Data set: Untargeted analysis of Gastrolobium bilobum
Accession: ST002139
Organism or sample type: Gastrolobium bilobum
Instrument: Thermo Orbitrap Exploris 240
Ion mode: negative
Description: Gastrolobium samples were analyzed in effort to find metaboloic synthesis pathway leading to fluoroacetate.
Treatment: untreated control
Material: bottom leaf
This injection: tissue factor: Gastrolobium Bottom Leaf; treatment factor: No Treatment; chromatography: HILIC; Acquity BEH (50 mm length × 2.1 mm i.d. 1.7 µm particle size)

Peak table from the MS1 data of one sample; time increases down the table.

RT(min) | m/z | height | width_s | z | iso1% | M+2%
2.18 | 68.9958 | 1.3e5 | 1 | - | - | -
2.18 | 316.9479 | 1.0e5 | 2 | - | - | -
2.18 | 155.8742 | 9.1e4 | 6 | - | - | -
2.18 | 290.9710 | 8.6e4 | 4 | - | - | -
2.18 | 224.8035 | 8.2e4 | 5 | - | - | -
2.18 | 300.9269 | 5.6e4 | 4 | - | - | -
2.18 | 258.9159 | 1.4e5 | 6 | - | - | -
2.18 | 82.9719 | 5.9e4 | 12 | - | - | -
2.18 | 163.9857 | 5.0e4 | 9 | - | - | -
2.18 | 395.0181 | 8.7e4 | 3 | - | - | -
2.18 | 157.8719 | 6.0e4 | 10 | - | - | -
2.18 | 102.9488 | 5.1e4 | 1 | - | - | -
2.18 | 326.9034 | 1.6e5 | 6 | - | - | -
2.18 | 180.8997 | 4.8e4 | 4 | - | - | -
2.19 | 332.0836 | 6.9e4 | 1 | - | - | -
2.19 | 269.0879 | 6.8e4 | 2 | - | - | -
2.19 | 455.1018 | 6.4e4 | 2 | - | - | -
2.19 | 68.9959 | 1.4e5 | 1 | - | - | -
2.19 | 394.8907 | 8.6e4 | 4 | - | - | -
2.19 | 461.1511 | 8.2e4 | 1 | - | - | -
2.19 | 171.0065 | 7.2e4 | 1 | - | - | -
2.19 | 146.0347 | 7.0e4 | 2 | - | - | -
2.19 | 377.0857 | 6.5e4 | 2 | - | - | -
2.19 | 99.0088 | 4.8e4 | 2 | - | - | -
2.20 | 327.0311 | 2.5e5 | 4 | - | - | -
2.20 | 404.1046 | 1.0e5 | 2 | - | - | -
2.20 | 80.0017 | 5.0e4 | 2 | - | - | -
2.20 | 237.0615 | 6.8e4 | 2 | - | - | -
2.20 | 226.9964 | 1.4e5 | 5 | - | - | -
2.20 | 401.1299 | 1.4e5 | 1 | - | - | -
2.20 | 277.0372 | 1.1e5 | 4 | - | - | -
2.20 | 418.1202 | 7.3e4 | 1 | - | - | -
2.20 | 469.1175 | 6.4e4 | 1 | - | - | -
2.20 | 547.1883 | 6.4e4 | 1 | - | - | -
2.21 | 243.0179 | 4.9e4 | 1 | - | - | -
2.21 | 210.8840 | 6.3e4 | 4 | - | - | -
2.22 | 197.9632 | 1.9e5 | 3 | - | - | -
2.22 | 330.0444 | 1.8e5 | 1 | - | - | -
2.22 | 227.0607 | 6.3e4 | 1 | - | - | -
2.22 | 317.0550 | 1.9e5 | 1 | - | - | -
2.22 | 68.9958 | 1.5e5 | 1 | - | - | -
2.22 | 182.9992 | 1.1e5 | 2 | - | - | -
2.22 | 160.8420 | 4.9e4 | 3 | - | - | -
2.22 | 389.1299 | 9.5e4 | 1 | - | - | -
2.22 | 535.1878 | 6.7e4 | 1 | - | - | -
2.22 | 379.1012 | 6.4e4 | 1 | - | - | -
2.22 | 343.1246 | 4.7e4 | 1 | - | - | -
2.23 | 406.1203 | 6.6e4 | 1 | - | - | -
2.23 | 129.9758 | 7.4e4 | 4 | - | - | -
2.23 | 146.9660 | 3.2e5 | 4 | - | - | -
2.23 | 260.9163 | 7.2e4 | 4 | - | - | -
2.23 | 247.9600 | 6.0e4 | 3 | - | - | -
2.23 | 116.9286 | 6.7e4 | 10 | - | - | -
2.24 | 335.0597 | 2.1e5 | 1 | - | - | -
2.24 | 305.0491 | 5.6e5 | 2 | - | - | -
2.24 | 384.1230 | 1.2e5 | 2 | - | - | -
2.24 | 248.9218 | 1.1e5 | 2 | - | - | -
2.24 | 306.0764 | 1.0e5 | 1 | - | - | -
2.24 | 387.0312 | 8.7e4 | 1 | - | - | -
2.24 | 403.0468 | 7.0e4 | 1 | - | - | -
2.24 | 366.9972 | 5.6e4 | 1 | - | - | -
2.24 | 355.0458 | 2.0e5 | 2 | - | - | -
2.24 | 273.9423 | 1.2e5 | 1 | - | - | -
2.24 | 365.0490 | 1.1e5 | 1 | - | - | -
2.24 | 227.9368 | 9.5e4 | 1 | - | - | -
2.24 | 330.0680 | 5.5e4 | 1 | - | - | -
2.24 | 408.8807 | 4.9e4 | 1 | - | - | -
2.25 | 93.0079 | 4.6e5 | 1 | - | - | -
2.25 | 254.9266 | 6.0e4 | 2 | - | - | -
2.25 | 132.9918 | 5.4e5 | 4 | - | - | -
2.25 | 264.8818 | 7.0e4 | 2 | - | - | -
2.25 | 68.9959 | 1.1e5 | 2 | - | - | -
2.25 | 401.1297 | 6.6e4 | 1 | - | - | -
2.25 | 91.0241 | 5.5e4 | 6 | - | - | -
2.26 | 182.9990 | 1.1e5 | 3 | - | - | -
2.26 | 332.8695 | 5.1e4 | 2 | - | - | -
2.26 | 112.9993 | 5.4e4 | 1 | - | - | -
2.26 | 306.0524 | 5.2e4 | 2 | - | - | -
2.26 | 274.9550 | 6.5e4 | 1 | - | - | -
2.26 | 232.9448 | 6.1e4 | 2 | - | - | -
2.26 | 159.8868 | 5.4e4 | 5 | - | - | -
2.26 | 311.0150 | 4.7e4 | 3 | - | - | -
2.26 | 164.9570 | 2.0e5 | 7 | - | - | -
2.26 | 252.9732 | 8.4e4 | 2 | - | - | -
2.27 | 325.0777 | 4.7e5 | 1 | 1 | 11 | -
2.27 | 273.9422 | 1.9e5 | 1 | - | - | -
2.27 | 133.0168 | 1.8e5 | 1 | - | - | -
2.27 | 133.0203 | 8.5e4 | 1 | - | - | -
2.27 | 186.9341 | 6.7e4 | 4 | - | - | -
2.27 | 220.9623 | 5.0e4 | 1 | - | - | -
2.27 | 143.9521 | 4.9e4 | 2 | - | - | -
2.27 | 216.9284 | 3.3e5 | 3 | - | - | -
2.27 | 331.9842 | 2.5e5 | 3 | - | - | -
2.27 | 227.9369 | 2.3e5 | 3 | - | - | -
2.27 | 336.8876 | 1.4e5 | 3 | - | - | -
2.27 | 267.0357 | 7.8e4 | 1 | - | - | -
2.27 | 317.0102 | 5.9e5 | 3 | - | - | -
2.27 | 93.0079 | 4.7e5 | 1 | - | - | -
2.27 | 434.8642 | 1.2e5 | 3 | - | - | -
2.27 | 196.9761 | 1.1e5 | 3 | - | - | -
2.27 | 283.9031 | 1.1e5 | 2 | - | - | -
2.27 | 297.0039 | 5.7e4 | 1 | - | - | -
2.27 | 111.0087 | 5.7e4 | 3 | - | - | -
2.27 | 314.9055 | 5.3e5 | 2 | - | - | -
2.27 | 168.9812 | 3.5e5 | 2 | - | - | -
2.27 | 460.9468 | 1.3e5 | 2 | - | - | -
2.27 | 207.0146 | 9.5e4 | 2 | - | - | -
2.27 | 346.8427 | 9.2e4 | 3 | - | - | -
2.27 | 564.7784 | 6.4e4 | 3 | - | - | -
2.27 | 146.0346 | 6.0e4 | 5 | - | - | -
2.27 | 310.9563 | 6.0e4 | 1 | - | - | -
2.28 | 412.8823 | 5.8e5 | 2 | - | - | -
2.28 | 510.8592 | 1.7e5 | 1 | - | - | -
2.28 | 289.8690 | 1.2e5 | 2 | - | - | -
2.28 | 532.8411 | 1.1e5 | 2 | - | - | -
2.28 | 387.0102 | 9.1e4 | 2 | - | - | -
2.28 | 446.8202 | 7.3e4 | 2 | - | - | -
2.28 | 608.8359 | 7.2e4 | 2 | - | - | -
2.28 | 235.9031 | 5.5e4 | 1 | - | - | -
2.28 | 199.0069 | 4.9e4 | 1 | - | - | -
2.28 | 390.9004 | 5.5e5 | 1 | - | - | -
2.28 | 142.9751 | 2.8e5 | 2 | - | - | -
2.28 | 173.0091 | 1.4e5 | 4 | - | - | -
2.28 | 196.9507 | 1.1e5 | 1 | - | - | -
2.28 | 224.8035 | 9.6e4 | 5 | - | - | -
2.28 | 78.9592 | 8.2e4 | 2 | - | - | -
2.28 | 135.0299 | 6.9e4 | 1 | - | - | -
2.28 | 597.7972 | 5.0e4 | 1 | - | - | -
2.28 | 196.8947 | 3.1e5 | 2 | - | - | -
2.28 | 335.8746 | 2.2e5 | 1 | - | - | -
2.28 | 444.8196 | 1.8e5 | 2 | - | - | -
2.28 | 238.8977 | 1.1e5 | 1 | - | - | -
2.28 | 230.7664 | 1.0e5 | 1 | - | - | -
2.28 | 155.8741 | 9.9e4 | 2 | - | - | -
2.28 | 542.7966 | 8.7e4 | 1 | - | - | -
2.28 | 200.9863 | 8.1e4 | 3 | - | - | -
2.28 | 619.8268 | 6.8e4 | 1 | - | - | -
2.28 | 423.0545 | 6.5e4 | 2 | - | - | -
2.28 | 291.0374 | 6.4e4 | 2 | - | - | -
2.28 | 646.7876 | 6.3e4 | 1 | 1 | 46 | -
2.28 | 544.7970 | 5.8e4 | 1 | - | - | -
2.28 | 488.8774 | 1.1e5 | 2 | - | - | -
2.28 | 294.9276 | 9.5e4 | 1 | - | - | -
2.28 | 132.0302 | 7.9e4 | 1 | - | - | -
2.29 | 260.9593 | 5.4e5 | 2 | - | - | -
2.29 | 263.0174 | 1.0e5 | 2 | - | - | -
2.29 | 234.7613 | 8.2e4 | 2 | - | - | -
2.29 | 226.8012 | 7.5e4 | 7 | - | - | -
2.29 | 586.8071 | 6.8e4 | 2 | - | - | -
2.29 | 328.9682 | 5.6e4 | 1 | - | - | -
2.29 | 254.9133 | 5.1e4 | 1 | - | - | -
2.29 | 630.8178 | 7.7e4 | 2 | - | - | -
2.29 | 80.0016 | 5.4e4 | 5 | - | - | -
2.29 | 68.0016 | 1.4e5 | 1 | - | - | -
2.29 | 159.9653 | 1.4e5 | 2 | - | - | -
2.29 | 466.8014 | 8.5e4 | 2 | - | - | -
2.29 | 192.0231 | 1.2e5 | 2 | - | - | -
2.29 | 143.9520 | 6.6e4 | 3 | - | - | -
2.29 | 348.8433 | 6.3e4 | 3 | - | - | -
2.30 | 390.8704 | 2.6e5 | 6 | - | - | -
2.30 | 294.8713 | 1.1e5 | 4 | - | - | -
2.30 | 161.0455 | 5.4e4 | 5 | - | - | -
2.30 | 297.0040 | 4.9e4 | 1 | - | - | -
2.30 | 115.0037 | 1.6e5 | 4 | - | - | -
2.30 | 68.9959 | 1.1e5 | 2 | - | - | -
2.30 | 175.9419 | 6.2e4 | 4 | - | - | -
2.30 | 188.9418 | 1.2e5 | 4 | - | - | -
2.30 | 249.9423 | 9.1e4 | 4 | - | - | -
2.30 | 185.9473 | 8.5e4 | 3 | - | - | -
2.30 | 284.9159 | 8.5e4 | 2 | - | - | -
2.30 | 203.9367 | 7.8e4 | 2 | - | - | -
2.30 | 229.9372 | 5.8e5 | 6 | - | - | -
2.30 | 233.9296 | 3.3e5 | 3 | - | - | -
2.30 | 232.9105 | 1.6e5 | 2 | - | - | -
2.30 | 305.8850 | 7.5e4 | 3 | - | - | -
2.30 | 227.0534 | 6.9e4 | 1 | - | - | -
2.31 | 198.9179 | 7.4e4 | 4 | - | - | -
2.31 | 267.9528 | 6.8e4 | 4 | - | - | -
2.31 | 220.9624 | 6.2e4 | 4 | - | - | -
2.31 | 368.8246 | 5.9e4 | 2 | - | - | -
2.31 | 296.8716 | 5.2e4 | 6 | - | - | -
2.31 | 383.1196 | 2.7e5 | 2 | 1 | 18 | -
2.31 | 362.8753 | 2.6e5 | 4 | - | - | -
2.31 | 355.0459 | 1.2e5 | 2 | - | - | -
2.31 | 189.9403 | 5.1e4 | 2 | - | - | -
2.31 | 254.0518 | 5.3e5 | 3 | 1 | 11 | -
2.31 | 138.8601 | 1.0e5 | 5 | - | - | -
2.31 | 227.0601 | 8.3e4 | 10 | - | - | -
2.31 | 305.0490 | 3.0e5 | 2 | - | - | -
2.31 | 391.8714 | 7.7e4 | 2 | - | - | -
2.31 | 193.0604 | 6.8e4 | 2 | - | - | -
2.32 | 195.0510 | 2.9e5 | 9 | - | - | -
2.32 | 248.9217 | 1.1e5 | 2 | - | - | -
2.32 | 363.8761 | 9.2e4 | 2 | - | - | -
2.32 | 157.9313 | 6.1e4 | 5 | - | - | -
2.32 | 242.8998 | 6.4e4 | 4 | - | - | -
2.32 | 310.8873 | 5.3e4 | 2 | - | - | -
2.33 | 299.9192 | 1.3e5 | 2 | - | - | -
2.33 | 68.9959 | 1.3e5 | 2 | - | - | -
2.33 | 288.9545 | 7.8e4 | 3 | - | - | -
